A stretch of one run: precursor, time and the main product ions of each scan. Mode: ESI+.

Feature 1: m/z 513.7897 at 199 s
MZ = [120.0779, 171.1467, 199.1401, 217.1361, 227.1011, 233.1631, 242.1488, 245.0526, 245.1116, 246.1200, 342.1818, 343.1940, 358.2122, 427.2690, 455.2708, 472.2886, 473.2953, 486.2704]
height = [0.05, 0.17, 0.20, 0.05, 0.05, 0.05, 0.03, 0.03, 1.00, 0.07, 0.12, 0.05, 0.03, 0.04, 0.09, 0.03, 0.03, 0.04]

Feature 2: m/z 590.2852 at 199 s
MZ = [171.0535, 183.1416, 221.1351, 229.1525, 251.1036, 252.0919, 256.1239, 301.0013, 305.1728, 320.1788, 387.1541, 403.1973, 505.2920, 529.2984, 555.2258, 555.2524, 575.3099, 590.2880]
height = [0.23, 0.41, 0.22, 1.00, 0.20, 0.35, 0.58, 0.20, 0.20, 0.30, 0.21, 0.23, 0.25, 0.24, 0.28, 0.29, 0.29, 0.41]

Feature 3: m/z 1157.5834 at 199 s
MZ = [169.0967, 212.1047, 229.1548, 235.1118, 238.1165, 309.1454, 332.1638, 440.2364, 441.2531, 516.2007, 534.2112, 535.2411, 588.2341, 605.2506, 718.3428, 719.3499, 929.4163, 1157.5854]
height = [0.09, 0.10, 0.14, 0.10, 0.09, 0.08, 0.15, 0.26, 0.10, 0.09, 0.20, 0.09, 0.08, 0.24, 0.49, 0.14, 0.08, 1.00]

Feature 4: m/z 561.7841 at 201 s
MZ = [136.0751, 166.0845, 183.1177, 206.1010, 230.1171, 235.1383, 236.1424, 237.1472, 245.1321, 263.1372, 359.2229, 360.1986, 360.2272, 400.1577, 431.1478, 431.2316, 501.2381, 525.2296]
height = [0.15, 0.14, 0.18, 0.17, 0.22, 0.47, 0.14, 0.12, 0.14, 1.00, 0.13, 0.15, 0.15, 0.12, 0.12, 0.14, 0.18, 0.13]

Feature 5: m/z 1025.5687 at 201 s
MZ = [126.0560, 245.1168, 311.1442, 342.1826, 427.2764, 455.2729, 456.2536, 457.2675, 583.3131, 654.3757, 654.4099, 781.4498, 795.9263, 827.4346, 828.4324, 829.4324, 941.9635, 1025.5609]
height = [0.25, 0.50, 0.37, 0.55, 0.49, 0.39, 0.27, 0.23, 0.43, 0.25, 0.32, 0.33, 0.24, 1.00, 0.38, 0.23, 0.23, 0.60]

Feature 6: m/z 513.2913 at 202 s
MZ = [120.0839, 143.1427, 171.1456, 172.1474, 183.1509, 199.1408, 215.1712, 218.1404, 244.1203, 245.1093, 246.1113, 257.1545, 298.1302, 327.2072, 329.1161, 393.2414, 455.2321, 472.2733]
height = [0.11, 0.09, 0.32, 0.09, 0.09, 0.29, 0.10, 0.12, 0.13, 1.00, 0.09, 0.10, 0.12, 0.09, 0.13, 0.09, 0.09, 0.09]

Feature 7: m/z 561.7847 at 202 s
MZ = [136.0648, 136.0808, 181.0660, 193.0841, 229.1389, 230.1090, 231.0913, 235.1457, 244.1119, 263.1359, 264.1426, 338.9721, 414.2114, 430.7173, 433.2218, 439.1178, 501.2359, 502.2719]
height = [0.27, 0.33, 0.27, 0.25, 0.26, 0.24, 0.24, 1.00, 0.29, 0.42, 0.29, 0.24, 0.25, 0.26, 0.32, 0.26, 0.37, 0.32]

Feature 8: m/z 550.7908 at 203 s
MZ = [80.9457, 116.0719, 183.0762, 183.1542, 202.9630, 212.9232, 230.1144, 231.1161, 235.1420, 243.0123, 245.1265, 337.2162, 479.2861, 483.2324, 485.2979, 497.2706, 526.9933, 527.4946]
height = [0.11, 0.20, 0.13, 0.18, 0.11, 0.11, 1.00, 0.19, 0.25, 0.10, 0.15, 0.27, 0.11, 0.12, 0.12, 0.23, 0.19, 0.12]

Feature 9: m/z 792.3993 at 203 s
MZ = [204.1079, 227.0986, 229.1582, 245.1269, 337.2245, 383.2275, 445.2376, 453.9922, 471.2087, 494.2324, 514.2778, 535.3106, 570.2875, 620.2806, 695.3515, 790.4092, 790.4599, 792.3890]
height = [0.22, 0.76, 0.26, 0.53, 0.29, 0.43, 0.20, 0.21, 0.35, 0.27, 0.23, 0.19, 0.27, 0.26, 0.22, 0.68, 0.21, 1.00]

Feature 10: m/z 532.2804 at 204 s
MZ = [86.0943, 98.0463, 106.0499, 203.1367, 218.1168, 229.1535, 280.2005, 287.1022, 302.1286, 302.1481, 303.1517, 330.1458, 331.1443, 332.1331, 333.1593, 404.0706, 443.2400, 445.2161]
height = [0.31, 0.29, 0.23, 0.27, 0.28, 0.25, 0.23, 0.23, 0.29, 0.32, 0.28, 0.76, 0.51, 0.25, 0.26, 0.23, 1.00, 0.26]

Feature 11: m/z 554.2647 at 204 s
MZ = [199.1769, 224.1479, 229.1547, 230.0759, 230.1130, 233.1318, 236.1460, 240.1238, 256.0659, 258.0643, 290.1743, 309.1671, 325.1529, 341.1828, 352.1076, 370.1389, 483.1987, 518.2521]
height = [0.34, 0.40, 0.41, 0.45, 1.00, 0.40, 0.32, 0.40, 0.49, 0.40, 0.37, 0.46, 0.40, 0.33, 0.33, 0.71, 0.36, 0.33]

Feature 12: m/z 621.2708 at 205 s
MZ = [204.9728, 206.9686, 211.1350, 212.9149, 242.9350, 291.9198, 292.9052, 329.9534, 341.1317, 393.9311, 413.9819, 451.1800, 475.9834, 476.0180, 477.9997, 539.9986, 541.0106, 621.2727]
height = [0.06, 0.07, 0.07, 0.08, 0.07, 0.07, 0.07, 0.15, 0.09, 0.06, 0.10, 0.06, 0.10, 0.07, 0.17, 0.20, 0.10, 1.00]

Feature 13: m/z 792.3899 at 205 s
MZ = [199.1021, 200.0994, 227.1030, 229.1546, 235.1189, 326.1669, 327.1950, 383.2337, 395.2339, 415.2241, 472.2305, 542.2783, 544.1949, 548.2465, 548.2714, 549.2739, 790.4185, 792.3906]
height = [0.28, 0.20, 0.42, 0.38, 0.21, 0.24, 0.21, 0.29, 0.21, 0.22, 0.24, 0.22, 0.23, 0.32, 0.24, 0.35, 0.64, 1.00]

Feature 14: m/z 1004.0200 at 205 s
MZ = [83.0194, 174.0859, 227.1175, 361.0103, 407.1632, 440.1523, 501.2008, 566.1855, 693.1364, 704.3038, 714.4838, 720.4967, 811.3694, 842.3834, 941.9742, 943.9059, 943.9760, 985.5432]
height = [0.12, 0.16, 0.13, 0.13, 0.14, 0.10, 0.10, 0.12, 0.12, 0.16, 0.18, 0.16, 0.10, 0.12, 0.13, 0.11, 1.00, 0.12]

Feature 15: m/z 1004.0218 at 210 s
MZ = [173.0751, 232.1382, 314.0770, 407.2337, 408.6832, 473.8467, 583.2646, 609.5748, 644.9401, 708.4013, 766.3218, 775.4065, 839.1949, 863.1163, 943.9863, 944.0146, 944.9977, 946.0946]
height = [0.22, 0.21, 0.16, 0.13, 0.15, 0.15, 0.14, 0.15, 0.19, 0.14, 0.18, 0.13, 0.15, 0.18, 0.84, 1.00, 0.50, 0.15]

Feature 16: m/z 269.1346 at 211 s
MZ = [245.9690, 269.1346]
height = [0.16, 1.00]

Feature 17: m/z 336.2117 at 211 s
MZ = [86.0861, 98.0584, 103.0513, 120.0798, 126.0583, 132.0999, 167.1160, 171.1483, 172.1510, 184.0967, 195.1078, 199.1461, 217.1274, 245.1221, 246.1463, 279.1720, 296.1997, 314.1891]
height = [0.10, 0.12, 0.10, 0.35, 0.18, 0.28, 0.14, 1.00, 0.10, 0.10, 0.10, 0.27, 0.10, 0.10, 0.10, 0.15, 0.12, 0.11]

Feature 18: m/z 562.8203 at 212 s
MZ = [118.0851, 171.1486, 195.1134, 199.1087, 199.1449, 217.1350, 227.1018, 229.1216, 230.1102, 245.1296, 326.1741, 342.1786, 344.1824, 345.1819, 358.2140, 455.2625, 472.2419, 472.2902]
height = [0.47, 0.42, 0.13, 0.23, 0.44, 0.20, 0.47, 0.13, 0.14, 0.22, 0.19, 0.22, 1.00, 0.23, 0.12, 0.35, 0.21, 0.18]

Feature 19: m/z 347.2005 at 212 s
MZ = [98.0576, 126.0424, 150.0529, 171.1488, 172.1552, 199.1180, 199.1458, 200.1373, 214.2408, 221.1189, 245.1222, 251.1091, 285.1317, 296.2050, 305.0953, 306.1568, 313.0807, 336.1726]
height = [0.15, 0.14, 0.35, 1.00, 0.32, 0.17, 0.91, 0.14, 0.04, 0.15, 0.15, 0.11, 0.10, 0.08, 0.11, 0.16, 0.11, 0.20]

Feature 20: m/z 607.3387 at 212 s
MZ = [120.0487, 202.1310, 213.0978, 227.1149, 230.1158, 231.1589, 232.1232, 236.1361, 245.1225, 267.1017, 286.1309, 313.1820, 337.2166, 399.1775, 431.2600, 445.9489, 594.3167, 605.3039]
height = [0.12, 0.16, 0.17, 0.20, 1.00, 0.20, 0.22, 0.13, 0.14, 0.14, 0.17, 0.13, 0.19, 0.22, 0.15, 0.14, 0.25, 0.14]

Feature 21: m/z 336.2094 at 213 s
MZ = [98.0580, 120.0798, 121.1428, 126.0565, 132.1001, 167.1147, 171.1471, 182.1170, 195.1107, 196.1069, 199.1388, 217.1317, 220.2291, 245.1274, 279.1711, 294.1849, 296.1688, 296.1956]
height = [0.20, 1.00, 0.12, 0.30, 0.30, 0.17, 0.47, 0.11, 0.39, 0.10, 0.25, 0.12, 0.11, 0.24, 0.16, 0.27, 0.12, 0.28]

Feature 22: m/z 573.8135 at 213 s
MZ = [171.1080, 171.1477, 199.1121, 199.1437, 217.1360, 231.1123, 248.1077, 296.1909, 308.2031, 317.2226, 328.1769, 336.1012, 346.1764, 364.1673, 383.1967, 475.2555, 480.2613, 508.2018]
height = [0.14, 0.68, 0.22, 1.00, 0.23, 0.27, 0.16, 0.27, 0.14, 0.15, 0.14, 0.21, 0.18, 0.14, 0.15, 0.21, 0.25, 0.14]

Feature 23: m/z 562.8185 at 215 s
MZ = [98.0589, 118.0891, 171.1515, 173.0902, 180.1162, 183.0757, 199.1397, 200.1444, 217.1388, 230.1270, 341.2290, 342.1753, 344.1831, 359.6618, 375.2351, 427.2621, 472.2884, 555.3251]
height = [0.11, 0.13, 0.10, 0.11, 0.13, 0.13, 0.35, 0.13, 0.10, 0.12, 0.14, 0.20, 1.00, 0.10, 0.10, 0.12, 0.10, 0.15]

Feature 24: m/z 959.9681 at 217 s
MZ = [170.9727, 183.1442, 239.9472, 256.1234, 268.1339, 279.1245, 311.1724, 328.1366, 428.2083, 453.1889, 453.9698, 512.2748, 536.8066, 600.8471, 722.2952, 901.9144, 957.9828, 959.9625]
height = [0.15, 0.16, 0.13, 0.24, 0.17, 0.17, 0.21, 0.19, 0.12, 0.12, 0.12, 0.12, 0.13, 0.13, 0.19, 0.12, 0.42, 1.00]

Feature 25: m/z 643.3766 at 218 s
MZ = [167.1187, 183.0771, 183.1468, 204.0890, 212.1499, 284.1348, 339.1595, 342.2328, 342.2549, 372.1518, 400.2225, 402.9302, 435.9506, 470.2278, 475.2776, 512.2810, 610.1039, 643.3859]
height = [0.18, 0.17, 0.22, 0.21, 0.13, 0.22, 0.18, 0.17, 0.13, 0.17, 0.15, 0.14, 0.18, 0.18, 0.17, 0.17, 0.15, 1.00]

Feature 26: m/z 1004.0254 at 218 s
MZ = [97.9910, 230.1576, 245.1214, 469.1417, 519.2354, 590.3044, 652.9623, 694.1316, 697.3127, 766.2041, 789.9776, 916.8586, 943.8490, 943.9360, 944.0046, 944.9651, 945.0118, 994.4998]
height = [0.14, 0.15, 0.11, 0.07, 0.08, 0.09, 0.08, 0.08, 0.08, 0.07, 0.10, 0.07, 0.10, 0.11, 1.00, 0.16, 0.21, 0.07]

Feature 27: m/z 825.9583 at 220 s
MZ = [243.8928, 244.1167, 254.9287, 262.9047, 266.8783, 292.0811, 326.2031, 377.2043, 412.1272, 472.8874, 529.3090, 561.9072, 565.8552, 582.7642, 629.3682, 694.9391, 796.8666, 825.9609]
height = [0.09, 0.13, 0.15, 0.14, 0.10, 0.17, 0.11, 0.13, 0.09, 0.10, 0.10, 0.15, 0.09, 0.09, 0.13, 0.09, 0.09, 1.00]

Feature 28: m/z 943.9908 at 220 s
MZ = [155.0728, 198.0662, 236.1418, 250.1487, 254.1213, 328.2403, 341.1570, 381.2500, 453.2454, 465.9077, 566.2769, 623.3192, 655.3229, 655.7236, 804.2082, 903.0159, 914.2693, 943.9930]
height = [0.10, 0.08, 0.05, 0.05, 0.06, 0.05, 0.07, 0.05, 0.06, 0.06, 0.05, 0.06, 0.05, 0.05, 0.06, 0.11, 0.05, 1.00]

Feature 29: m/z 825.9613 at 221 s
MZ = [183.1496, 205.0905, 243.9006, 265.9492, 320.9211, 327.9851, 335.9170, 355.8981, 359.9041, 421.1630, 550.3335, 565.9606, 581.9362, 656.9738, 693.9312, 822.0665, 824.1785, 825.9715]
height = [0.09, 0.10, 0.10, 0.11, 0.09, 0.10, 0.08, 0.09, 0.09, 0.13, 0.09, 0.12, 0.23, 0.10, 0.16, 0.08, 0.09, 1.00]

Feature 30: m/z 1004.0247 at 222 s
MZ = [126.0477, 227.0937, 232.0922, 245.1163, 261.1013, 332.1647, 377.2006, 450.2809, 499.8479, 501.0172, 504.1613, 631.3320, 862.7458, 888.4256, 943.9908, 944.9755, 945.9866, 999.4070]
height = [0.14, 0.06, 0.08, 0.14, 0.13, 0.10, 0.09, 0.09, 0.07, 0.09, 0.12, 0.08, 0.08, 0.07, 1.00, 0.19, 0.27, 0.07]

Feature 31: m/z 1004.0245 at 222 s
MZ = [223.0860, 244.1281, 248.9108, 339.2115, 491.7795, 496.0366, 508.3037, 521.3268, 657.3194, 788.4185, 807.3938, 872.4066, 901.1887, 922.9667, 943.9257, 943.9969, 944.6902, 944.9965]
height = [0.05, 0.06, 0.05, 0.08, 0.06, 0.05, 0.04, 0.05, 0.05, 0.06, 0.06, 0.07, 0.05, 0.06, 0.10, 1.00, 0.05, 0.24]

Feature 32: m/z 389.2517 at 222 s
MZ = [149.0221, 164.9249, 176.1055, 203.0649, 224.0986, 232.0617, 322.9399, 372.1593, 389.2526]
height = [0.21, 0.12, 0.10, 0.19, 0.03, 0.15, 0.19, 0.24, 1.00]

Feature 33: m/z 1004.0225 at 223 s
MZ = [213.1606, 217.1373, 229.1499, 233.1268, 244.1319, 245.1271, 252.1461, 253.1292, 270.1434, 383.2234, 473.2744, 516.2396, 620.3334, 943.9918, 945.0048, 945.9713, 961.4406, 1000.4496]
height = [0.07, 0.07, 0.10, 0.07, 0.10, 0.17, 0.08, 0.08, 0.09, 0.11, 0.06, 0.06, 0.10, 1.00, 0.28, 0.11, 0.06, 0.06]

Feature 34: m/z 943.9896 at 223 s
MZ = [286.8702, 360.9504, 375.2188, 456.2602, 520.2744, 566.9291, 572.2656, 574.9164, 581.3354, 604.3293, 622.3124, 674.3738, 685.3337, 742.4410, 825.9711, 916.4216, 925.4230, 943.9772]
height = [0.07, 0.11, 0.10, 0.05, 0.07, 0.09, 0.08, 0.05, 0.10, 0.11, 0.07, 0.13, 0.12, 0.11, 0.12, 0.09, 0.08, 1.00]

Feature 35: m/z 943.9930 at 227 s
MZ = [115.0473, 157.1806, 204.0830, 219.1332, 228.1265, 233.1687, 269.0399, 307.1951, 355.1907, 428.9659, 433.4846, 447.3704, 550.2567, 622.2627, 623.0899, 927.9821, 941.5063, 943.9947]
height = [0.09, 0.11, 0.08, 0.10, 0.10, 0.12, 0.08, 0.08, 0.08, 0.08, 0.14, 0.10, 0.08, 0.08, 0.10, 0.09, 0.12, 1.00]

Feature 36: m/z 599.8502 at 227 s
MZ = [132.1017, 169.1340, 197.1292, 199.1096, 217.1312, 230.1140, 245.1325, 279.1676, 280.1673, 296.1992, 331.1585, 342.1831, 376.2249, 398.2502, 473.2748, 474.2737, 572.3456, 573.3489]
height = [0.06, 0.07, 0.10, 0.06, 0.08, 0.09, 0.05, 0.08, 0.05, 0.11, 0.08, 0.07, 0.10, 0.05, 1.00, 0.48, 0.09, 0.10]

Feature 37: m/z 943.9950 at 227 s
MZ = [149.9350, 174.0775, 270.1059, 321.2417, 344.2039, 434.1907, 440.2202, 444.8755, 513.9304, 523.2555, 664.6318, 681.2737, 743.0182, 763.0411, 817.5813, 825.1859, 885.1319, 943.9907]
height = [0.06, 0.07, 0.09, 0.05, 0.06, 0.07, 0.06, 0.15, 0.06, 0.06, 0.05, 0.10, 0.07, 0.08, 0.06, 0.07, 0.05, 1.00]

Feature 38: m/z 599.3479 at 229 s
MZ = [132.0992, 217.1306, 230.1149, 279.1665, 296.1989, 342.1869, 360.1910, 367.2561, 376.2286, 379.2326, 452.3159, 473.2737, 474.2764, 475.2693, 485.2820, 519.5045, 572.3384, 573.3461]
height = [0.21, 0.11, 0.46, 0.20, 0.29, 0.18, 0.24, 0.13, 0.10, 0.12, 0.09, 1.00, 0.35, 0.09, 0.10, 0.11, 0.20, 0.15]

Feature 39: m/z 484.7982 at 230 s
MZ = [86.0939, 121.0993, 132.0754, 132.1009, 133.1048, 199.1051, 279.1723, 280.1841, 281.1611, 282.1772, 296.1922, 298.1756, 312.1703, 345.7127, 351.2540, 376.2191, 397.2419, 473.2852]
height = [0.22, 0.15, 0.13, 1.00, 0.14, 0.19, 0.31, 0.22, 0.20, 0.14, 0.26, 0.17, 0.15, 0.16, 0.14, 0.34, 0.31, 0.48]

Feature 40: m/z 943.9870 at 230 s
MZ = [245.1155, 342.7802, 345.1912, 359.1428, 391.1942, 411.0096, 447.2189, 506.2400, 530.2169, 538.3074, 593.2496, 598.1198, 610.3547, 678.9453, 679.3447, 700.6185, 740.3707, 926.4981]
height = [1.00, 0.50, 0.59, 0.59, 0.71, 0.63, 0.44, 0.66, 0.59, 0.46, 0.78, 0.53, 0.66, 0.68, 0.47, 0.46, 0.84, 0.47]

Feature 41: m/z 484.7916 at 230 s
MZ = [86.0954, 132.1007, 133.1007, 169.1310, 197.1236, 199.1074, 270.1877, 279.1629, 283.1897, 296.1949, 298.1702, 342.1803, 345.7133, 376.2180, 397.2413, 468.3217, 473.2772, 474.2787]
height = [0.19, 1.00, 0.11, 0.19, 0.17, 0.26, 0.15, 0.14, 0.11, 0.28, 0.42, 0.22, 0.19, 0.13, 0.36, 0.26, 0.41, 0.32]

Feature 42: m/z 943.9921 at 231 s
MZ = [200.1713, 258.1391, 317.1700, 320.9230, 323.2427, 340.1065, 453.2335, 454.2058, 465.2503, 486.2755, 557.3101, 583.2834, 636.3131, 693.3392, 737.0359, 828.4365, 907.4120, 944.0001]
height = [0.06, 0.07, 0.08, 0.06, 0.08, 0.06, 0.09, 0.07, 0.05, 0.05, 0.06, 0.06, 0.07, 0.05, 0.07, 0.05, 0.05, 1.00]

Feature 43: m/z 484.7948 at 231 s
MZ = [132.1001, 153.1006, 169.1350, 197.1263, 198.1290, 199.1104, 217.1331, 253.1420, 279.1656, 296.1928, 298.1781, 345.7110, 376.2164, 379.2361, 397.2433, 398.2494, 473.2760, 474.2687]
height = [1.00, 0.10, 0.17, 0.14, 0.24, 0.10, 0.14, 0.14, 0.15, 0.31, 0.28, 0.26, 0.19, 0.11, 0.54, 0.19, 0.30, 0.14]

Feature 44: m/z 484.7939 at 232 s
MZ = [86.0874, 120.0806, 132.1024, 169.1312, 203.1036, 212.0631, 257.1126, 279.1705, 297.1641, 298.1767, 298.2001, 343.2030, 399.2595, 419.7498, 425.0034, 473.2820, 474.2787, 479.2991]
height = [0.31, 0.48, 1.00, 0.34, 0.26, 0.30, 0.25, 0.38, 0.29, 0.31, 0.30, 0.31, 0.35, 0.29, 0.37, 0.85, 0.30, 0.28]

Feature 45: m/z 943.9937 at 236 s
MZ = [211.1453, 215.1355, 269.9386, 297.0060, 322.9368, 323.1057, 390.2142, 436.8424, 465.2449, 503.1884, 514.2878, 542.2812, 565.9458, 594.7400, 681.3069, 686.7518, 922.4572, 943.9965]
height = [0.13, 0.08, 0.14, 0.08, 0.10, 0.12, 0.08, 0.09, 0.09, 0.09, 0.12, 0.09, 0.09, 0.14, 0.09, 0.08, 0.08, 1.00]

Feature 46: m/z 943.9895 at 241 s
MZ = [181.0975, 197.1263, 200.1408, 267.1635, 312.1946, 439.2998, 516.2521, 534.3209, 545.3063, 677.4021, 712.3149, 843.7615, 865.0527, 879.4094, 927.8914, 941.0158, 941.9287, 943.9919]
height = [0.10, 0.20, 0.10, 0.08, 0.10, 0.08, 0.10, 0.09, 0.16, 0.08, 0.09, 0.10, 0.08, 0.10, 0.08, 0.14, 0.10, 1.00]

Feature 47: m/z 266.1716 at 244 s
MZ = [265.1438, 265.2551, 266.0422, 266.1740]
height = [0.09, 0.10, 0.06, 1.00]

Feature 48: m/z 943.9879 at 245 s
MZ = [226.0896, 278.1852, 279.1790, 320.0548, 325.2184, 338.1422, 340.1599, 341.1972, 495.1951, 498.1372, 529.2897, 632.2316, 638.3621, 727.3703, 735.3806, 821.2292, 941.0357, 943.9878]
height = [0.07, 0.06, 0.09, 0.07, 0.05, 0.06, 0.06, 0.09, 0.08, 0.05, 0.06, 0.07, 0.06, 0.06, 0.06, 0.05, 0.11, 1.00]

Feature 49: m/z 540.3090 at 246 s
MZ = [95.0076, 132.1036, 150.9686, 186.9965, 197.1321, 281.1535, 296.1949, 310.1305, 342.1841, 343.1854, 396.2516, 409.2088, 433.9220, 473.2343, 473.2763, 474.2848, 480.2605, 508.2690]
height = [0.13, 0.64, 0.14, 0.15, 0.17, 0.13, 0.30, 0.12, 0.21, 0.13, 0.13, 0.18, 0.14, 0.14, 1.00, 0.26, 0.12, 0.49]

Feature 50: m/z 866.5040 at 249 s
MZ = [169.1294, 200.1360, 217.1277, 245.1290, 279.1679, 308.1935, 342.1808, 360.1970, 376.2216, 377.2231, 409.2429, 473.2739, 474.2769, 475.2759, 537.3074, 572.3455, 573.3459, 638.3710]
height = [0.03, 0.06, 0.04, 0.06, 0.05, 0.03, 0.05, 0.06, 0.07, 0.03, 0.04, 1.00, 0.27, 0.06, 0.03, 0.10, 0.03, 0.05]

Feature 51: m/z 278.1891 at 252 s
MZ = [85.0835, 105.0153, 105.1434, 115.0518, 117.0716, 118.0760, 164.9264, 191.0841, 192.1013, 203.0951, 218.1073, 219.0516, 233.1326, 259.1884]
height = [0.34, 0.21, 0.11, 0.28, 0.18, 0.23, 0.14, 0.13, 0.25, 0.31, 0.50, 0.37, 1.00, 0.18]

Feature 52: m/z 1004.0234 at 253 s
MZ = [133.9615, 267.1070, 292.9351, 382.1801, 396.1418, 430.9484, 492.0590, 556.6926, 593.1276, 636.1927, 637.9668, 901.8764, 902.0015, 908.7216, 934.5186, 943.9960, 944.9979, 946.0187]
height = [0.18, 0.16, 0.12, 0.10, 0.11, 0.08, 0.15, 0.09, 0.14, 0.11, 0.10, 0.09, 0.14, 0.10, 0.16, 1.00, 0.34, 0.13]

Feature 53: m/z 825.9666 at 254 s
MZ = [228.8993, 245.8952, 264.8632, 265.8690, 295.1938, 328.1702, 337.8919, 384.1838, 426.2010, 429.8849, 436.9482, 441.9280, 451.9050, 581.9191, 581.9559, 633.3123, 693.9347, 825.9753]
height = [0.11, 0.08, 0.05, 0.06, 0.06, 0.06, 0.11, 0.07, 0.08, 0.06, 0.06, 0.08, 0.06, 0.07, 0.07, 0.09, 0.08, 1.00]

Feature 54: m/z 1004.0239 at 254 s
MZ = [307.1648, 455.2747, 461.3703, 573.2479, 576.8580, 587.4527, 605.9255, 727.6974, 730.4010, 824.8325, 916.4597, 943.9125, 943.9872, 944.9381, 945.0187, 945.0760, 945.2885, 945.9761]
height = [0.11, 0.08, 0.08, 0.08, 0.09, 0.10, 0.12, 0.10, 0.16, 0.19, 0.09, 0.10, 1.00, 0.12, 0.29, 0.09, 0.08, 0.09]

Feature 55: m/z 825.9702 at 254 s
MZ = [245.8703, 245.8986, 248.9140, 264.8848, 287.1846, 295.1420, 307.9141, 358.9057, 374.7825, 457.1921, 469.9275, 539.2835, 578.2684, 673.9341, 677.9815, 689.9913, 822.9999, 825.9652]
height = [0.09, 0.14, 0.09, 0.07, 0.09, 0.10, 0.14, 0.08, 0.08, 0.09, 0.14, 0.07, 0.08, 0.09, 0.07, 0.09, 0.07, 1.00]

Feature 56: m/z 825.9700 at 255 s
MZ = [197.0838, 246.8818, 264.0838, 268.8820, 291.1625, 299.8950, 341.9335, 381.8908, 432.9561, 467.9293, 469.9141, 581.9183, 582.9377, 640.3401, 690.9915, 693.9511, 764.7329, 825.9624]
height = [0.15, 0.10, 0.11, 0.12, 0.10, 0.11, 0.15, 0.16, 0.12, 0.10, 0.13, 0.24, 0.10, 0.10, 0.12, 0.12, 0.11, 1.00]

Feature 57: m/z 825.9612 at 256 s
MZ = [216.9581, 244.8904, 254.9278, 264.8922, 337.8916, 348.9719, 356.8996, 391.2323, 436.9377, 471.9288, 581.9266, 673.9483, 693.9633, 694.9403, 695.9684, 721.7949, 766.9607, 825.9659]
height = [0.13, 0.12, 0.11, 0.12, 0.13, 0.15, 0.11, 0.12, 0.13, 0.12, 0.17, 0.15, 0.17, 0.10, 0.13, 0.10, 0.13, 1.00]

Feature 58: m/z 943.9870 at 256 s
MZ = [250.1051, 305.0650, 332.1323, 350.9608, 371.8376, 397.1647, 473.2624, 475.2769, 486.2500, 489.2381, 539.8516, 547.2903, 637.3111, 677.9763, 705.9428, 749.6533, 923.0143, 943.9964]
height = [0.07, 0.12, 0.06, 0.06, 0.11, 0.07, 0.06, 0.07, 0.08, 0.10, 0.08, 0.06, 0.05, 0.06, 0.07, 0.13, 0.07, 1.00]

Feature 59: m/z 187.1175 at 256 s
MZ = [135.0086, 147.0899, 164.1037, 181.1224, 187.1200]
height = [0.17, 0.14, 0.05, 0.14, 1.00]

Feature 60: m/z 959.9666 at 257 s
MZ = [186.1198, 253.1154, 309.9796, 420.1382, 425.2682, 477.1686, 548.8681, 565.9639, 599.7328, 632.8088, 770.4482, 869.4042, 917.8085, 940.8492, 941.4528, 957.9576, 958.0256, 959.9611]
height = [0.15, 0.17, 0.14, 0.13, 0.09, 0.12, 0.12, 0.09, 0.12, 0.15, 0.11, 0.12, 0.09, 0.28, 0.09, 0.19, 0.14, 1.00]

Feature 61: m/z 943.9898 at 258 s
MZ = [90.9962, 198.8606, 214.1185, 263.1276, 308.1835, 473.1469, 476.7249, 532.2837, 773.6714, 789.9642, 832.8908, 858.0889, 870.4481, 871.6337, 943.9838]
height = [0.11, 0.07, 0.05, 0.05, 0.08, 0.07, 0.13, 0.07, 0.05, 0.10, 0.07, 0.04, 0.02, 0.11, 1.00]

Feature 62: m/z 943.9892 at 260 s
MZ = [296.8822, 343.1805, 411.1823, 424.4604, 433.4855, 475.2132, 477.0778, 571.0269, 603.3080, 618.8290, 641.1427, 743.3006, 773.9561, 836.9041, 872.3992, 922.0370, 940.2193, 943.9912]
height = [0.05, 0.04, 0.05, 0.07, 0.10, 0.06, 0.04, 0.04, 0.04, 0.04, 0.06, 0.04, 0.07, 0.04, 0.06, 0.03, 0.04, 1.00]

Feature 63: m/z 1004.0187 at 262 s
MZ = [239.1449, 459.4666, 481.1485, 495.8851, 511.2004, 530.7771, 582.9857, 705.0327, 719.1255, 724.3069, 777.0547, 807.0354, 903.0629, 921.9775, 943.9864, 944.9395, 944.9985, 946.0103]
height = [0.10, 0.11, 0.08, 0.05, 0.10, 0.12, 0.14, 0.08, 0.11, 0.11, 0.09, 0.10, 0.05, 0.08, 1.00, 0.06, 0.32, 0.07]

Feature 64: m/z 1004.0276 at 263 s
MZ = [155.0696, 329.0411, 342.1724, 343.9814, 391.2453, 424.4833, 477.1347, 712.2908, 789.9756, 802.4545, 906.8845, 943.8525, 943.9913, 944.9857, 945.9933, 950.1432, 950.4389, 1002.4378]
height = [0.10, 0.07, 0.05, 0.07, 0.08, 0.10, 0.06, 0.06, 0.05, 0.09, 0.06, 0.10, 1.00, 0.23, 0.04, 0.04, 0.04, 0.04]

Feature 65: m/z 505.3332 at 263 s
MZ = [293.0997, 312.1949, 339.2157, 379.9321, 420.2260, 431.2575, 442.9379, 480.1179, 505.3345]
height = [0.10, 0.15, 0.14, 0.06, 0.08, 0.08, 0.05, 0.06, 1.00]

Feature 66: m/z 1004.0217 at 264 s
MZ = [173.0784, 249.1306, 300.1951, 433.9748, 461.0324, 496.1586, 554.1986, 592.0983, 609.7785, 634.8157, 674.7076, 878.4758, 901.9447, 943.9879, 944.9153, 945.0002, 945.7676, 946.0272]
height = [0.09, 0.08, 0.07, 0.07, 0.12, 0.05, 0.08, 0.06, 0.06, 0.06, 0.08, 0.07, 0.07, 1.00, 0.06, 0.36, 0.06, 0.07]

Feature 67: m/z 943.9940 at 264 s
MZ = [155.0691, 158.9599, 235.1340, 331.1192, 339.8638, 345.1805, 358.9023, 373.1537, 407.0844, 421.1333, 480.9855, 517.1749, 545.9584, 573.0854, 583.2230, 677.3685, 736.9160, 943.9938]
height = [0.10, 0.06, 0.07, 0.11, 0.06, 0.06, 0.06, 0.05, 0.06, 0.06, 0.08, 0.06, 0.05, 0.07, 0.07, 0.06, 0.05, 1.00]

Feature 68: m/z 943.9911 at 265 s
MZ = [90.9575, 229.1138, 238.9811, 249.1327, 323.1460, 329.2330, 396.8164, 424.4783, 430.0731, 544.7388, 600.8024, 657.9606, 814.2260, 831.3664, 848.4436, 922.7725, 943.9902]
height = [0.09, 0.08, 0.06, 0.11, 0.09, 0.03, 0.10, 0.09, 0.05, 0.05, 0.05, 0.06, 0.05, 0.05, 0.08, 0.04, 1.00]

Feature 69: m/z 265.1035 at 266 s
MZ = [260.1048, 261.9928, 265.1050]
height = [0.06, 0.12, 1.00]

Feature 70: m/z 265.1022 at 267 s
MZ = [264.1538, 265.0768, 265.1030]
height = [0.07, 0.14, 1.00]

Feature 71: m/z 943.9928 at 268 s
MZ = [310.9543, 358.8925, 537.3035, 566.1536, 768.7407, 824.8314, 825.0129, 866.9659, 882.9750, 922.4675, 927.1374, 943.9899]
height = [0.05, 0.06, 0.04, 0.06, 0.06, 0.04, 0.07, 0.10, 0.05, 0.05, 0.03, 1.00]

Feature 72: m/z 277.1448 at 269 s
MZ = [149.0067, 201.0509, 203.0808, 229.9937, 233.1256, 233.1575, 252.9890]
height = [0.30, 1.00, 0.71, 0.70, 0.18, 0.42, 0.36]

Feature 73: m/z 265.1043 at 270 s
MZ = [264.1508, 265.0726, 265.1050]
height = [0.05, 0.27, 1.00]

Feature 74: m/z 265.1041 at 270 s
MZ = [243.0738, 253.8718, 265.1043]
height = [0.11, 0.06, 1.00]

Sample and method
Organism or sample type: Staphylococcus aureus
Mass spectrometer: maXis
This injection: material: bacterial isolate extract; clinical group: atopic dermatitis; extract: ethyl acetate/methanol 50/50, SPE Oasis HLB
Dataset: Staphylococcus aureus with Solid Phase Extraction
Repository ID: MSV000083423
